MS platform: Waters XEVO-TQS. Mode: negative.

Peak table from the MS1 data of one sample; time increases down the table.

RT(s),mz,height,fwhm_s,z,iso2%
515,149.036,9.6e6,16,-,-
515,248.588,8.9e6,8,-,-
515,148.908,8.7e6,13,-,-
515,249.292,8.1e6,8,-,-
515,248.524,8.1e6,8,-,-
515,148.716,7.6e6,11,-,-
515,149.164,7.4e6,13,-,-
515,149.100,7.2e6,13,-,-
515,148.844,6.7e6,13,-,-
515,148.652,6.6e6,13,-,-
515,114.656,6.5e6,11,-,-
515,148.524,6.3e6,16,-,-
515,149.228,5.5e6,13,-,-
515,148.780,4.9e6,16,-,-
515,149.292,4.9e6,11,-,-
515,149.356,3.8e6,11,-,-
515,119.265,1.5e6,26,-,-
518,114.720,5.9e6,16,-,-
518,114.784,5.4e6,16,-,-
518,233.096,2.6e6,16,-,-
518,232.583,2.2e6,61,-,-
518,232.839,2.0e6,32,-,-
518,233.160,1.8e6,50,-,-
518,233.224,1.6e6,34,-,-
520,121.058,3.4e6,21,-,-
520,232.903,3.2e6,24,-,-
520,154.542,2.2e6,90,-,-
520,232.775,2.0e6,47,-,-
520,134.183,1.4e6,24,-,-
520,135.015,1.1e6,21,-,-
523,164.786,3.8e6,32,-,-
523,164.914,3.7e6,61,-,-
523,165.170,3.5e6,45,-,-
523,165.234,2.6e6,61,-,-
523,120.930,1.9e6,34,-,-
523,141.033,1.9e6,21,-,-
523,140.713,1.6e6,76,-,-
523,282.710,1.4e6,13,-,-
525,236.937,4.0e6,21,-,-
525,164.722,3.9e6,32,-,-
